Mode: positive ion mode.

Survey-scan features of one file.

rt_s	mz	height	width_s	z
145	111.020	1.7e1	6	-
146	215.140	1.7e1	4	-
146	102.016	1.1e1	3	-
147	114.970	1.5e1	5	-
147	115.965	1.6e1	4	-
147	202.952	7.1e0	3	-
148	169.050	1.7e1	3	-
148	138.057	1.1e1	5	-
149	208.944	6.5e0	4	-
149	128.952	4.6e1	24	-
150	452.175	2.1e1	4	-
150	443.149	9.1e0	4	-
150	111.978	8.1e0	4	-
151	116.070	1.3e1	6	-
152	102.013	1.2e1	7	-
152	145.932	1.2e1	5	-
152	115.961	8.1e0	4	-
152	130.014	1.1e1	6	-
153	114.972	1.3e1	5	-
153	131.050	4.4e1	2	-
153	322.224	1.3e1	3	-
154	745.345	9.2e0	2	1
156	137.062	3.8e1	3	-
156	111.018	1.4e1	5	-
156	195.127	1.3e1	3	-
156	138.978	7.1e0	3	-
157	434.160	5.0e1	3	-
157	112.969	8.6e0	6	-
157	149.956	7.1e0	5	-
157	368.099	5.3e1	3	-
157	362.181	8.1e0	4	-
158	117.934	8.3e0	4	-
159	308.094	3.5e1	4	-
159	115.966	8.1e0	5	-
159	217.102	2.0e1	3	-
160	371.008	3.9e1	3	-
160	155.032	3.5e1	3	-
160	195.123	2.9e1	3	-
160	186.958	2.8e1	5	-
160	182.975	1.4e1	7	-
160	341.042	9.1e0	4	-
160	130.007	1.2e1	4	-
160	157.136	7.1e0	7	-
161	156.970	1.3e1	3	-
161	115.961	1.0e1	3	-
161	158.004	3.0e1	13	-
162	112.958	1.1e1	5	-
163	202.109	2.9e1	2	-
163	422.159	2.0e1	3	-
163	308.088	4.7e1	2	-
163	202.956	1.1e1	3	-
163	184.095	8.1e0	3	-
164	112.016	1.1e1	3	-
164	100.509	1.0e1	7	-
165	143.958	1.1e1	4	-
167	103.037	6.1e0	3	-
167	186.963	2.2e1	5	-
167	115.969	1.4e1	4	-
168	114.967	1.0e1	4	-
169	159.966	9.1e0	6	-
169	102.088	8.1e0	9	-
170	111.022	2.0e1	11	-
170	186.959	3.2e1	8	-
170	158.000	2.7e1	8	-
171	233.989	7.1e0	4	-
172	132.104	2.3e1	3	-
172	159.027	1.9e1	5	-
172	231.962	1.3e1	3	-
173	130.009	1.0e1	9	-
173	139.025	6.1e0	6	-
174	143.962	8.1e0	3	-
174	236.945	7.2e0	6	-
175	229.149	1.6e1	2	-
175	128.954	4.9e1	11	-
175	360.220	1.3e1	3	-
175	236.935	7.1e0	7	-
176	114.976	1.4e1	3	-
176	171.991	6.5e0	5	-
176	158.004	2.9e1	12	-
177	243.135	3.4e1	2	-
177	359.227	7.7e0	4	-
178	112.960	1.4e1	7	-
179	229.153	1.3e1	5	-
179	116.975	8.7e0	4	-
180	145.931	1.6e1	3	-
181	158.000	3.1e1	6	-
181	102.014	1.1e1	6	-
181	112.955	9.2e0	5	-
181	258.884	7.1e0	3	-
182	186.960	2.7e1	5	-
182	298.103	5.2e1	4	-
182	111.981	1.5e1	17	-
182	171.993	9.8e0	5	-
183	130.006	1.1e1	5	-
184	501.113	1.8e1	3	-
184	111.020	2.4e1	12	-
186	231.169	3.0e1	4	-
186	253.118	2.6e1	5	-
186	110.017	1.2e1	11	-
187	235.142	5.3e1	3	-
187	111.018	2.3e1	12	-
187	114.973	1.5e1	7	-
187	145.927	1.1e1	5	-
187	302.197	7.1e0	3	-
188	128.953	4.3e1	14	-
188	112.017	1.1e1	5	-
188	102.092	1.0e1	6	-
188	171.995	7.1e0	3	-
190	186.958	2.6e1	7	-
190	112.961	2.0e1	7	-
190	102.089	8.1e0	5	-
191	158.004	2.9e1	13	-
191	102.018	1.2e1	4	-
191	288.186	8.5e0	4	-
191	111.986	2.1e1	6	-
192	159.965	8.1e0	5	-
192	209.090	2.4e1	3	-
193	159.090	1.4e1	3	-
194	207.069	1.9e1	3	-
194	115.969	1.2e1	4	-
194	307.174	5.3e1	5	-
194	483.036	3.2e1	2	-
194	114.973	1.5e1	5	-
194	165.055	1.1e1	4	-
195	353.072	1.6e1	5	-
195	166.087	1.1e1	4	-
195	111.982	1.5e1	10	-
195	171.996	1.1e1	4	-
196	143.960	7.1e0	5	-
196	100.508	1.1e1	14	-
197	186.954	3.2e1	8	-
198	115.963	1.2e1	3	-
198	359.235	4.1e1	2	-
198	111.021	2.4e1	4	-
199	112.017	1.1e1	7	-
199	102.093	9.1e0	13	-
200	114.970	1.4e1	7	-
201	757.225	4.5e1	3	-
202	128.952	4.5e1	33	-
202	727.175	1.0e1	4	-
202	171.996	8.8e0	5	-
203	157.039	7.0e0	4	-
204	102.010	8.1e0	3	-
204	552.251	1.2e1	4	-
204	145.928	1.1e1	6	-
206	115.965	1.5e1	4	-
207	147.042	1.7e1	4	-
207	111.986	1.4e1	5	-
208	141.958	4.1e1	10	-
209	112.960	1.4e1	4	-
209	156.969	8.4e0	9	-
210	583.167	1.9e1	3	-
211	186.958	3.5e1	18	-
211	145.925	8.8e0	6	-
211	111.020	2.8e1	17	-
212	115.969	7.1e0	3	-
213	363.102	2.6e1	4	-
214	117.091	3.2e1	3	-
214	163.097	2.9e1	2	-
214	702.191	2.8e1	2	-
214	127.075	2.4e1	2	-
214	379.054	1.9e1	3	-
214	594.795	1.6e1	3	-
214	145.933	1.6e1	4	-
214	432.977	8.1e0	3	-
214	112.013	1.5e1	5	-
215	279.135	5.2e1	2	-
215	117.934	1.3e1	5	-
216	111.984	2.0e1	6	-
216	154.989	1.5e1	5	-
216	130.007	1.1e1	5	-
216	436.172	3.5e1	5	-
216	112.018	1.3e1	12	-
217	110.015	1.2e1	4	-
217	603.125	4.6e1	4	-
217	310.041	7.1e0	2	-
218	130.010	1.1e1	4	-
218	1794.324	8.1e0	3	-
218	358.559	9.1e0	4	-
219	437.174	1.2e1	2	-
221	112.958	1.4e1	4	-
221	467.116	5.0e1	4	-
221	444.200	1.5e1	2	-
222	293.119	3.9e1	3	-
222	130.009	1.0e1	3	-
223	401.157	3.6e1	4	-
223	773.203	3.3e1	4	-
223	147.046	2.1e1	3	-
223	159.964	8.1e0	8	-
224	111.020	3.0e1	10	-
224	158.003	2.8e1	21	-
224	744.178	1.2e1	6	-
225	114.974	7.4e0	6	-
225	100.509	1.0e1	5	-
226	157.999	2.4e1	5	-
226	154.994	1.1e1	3	-
226	420.269	7.1e0	3	-
226	149.951	7.1e0	2	-
226	141.960	4.6e1	21	-
226	145.931	1.6e1	8	-
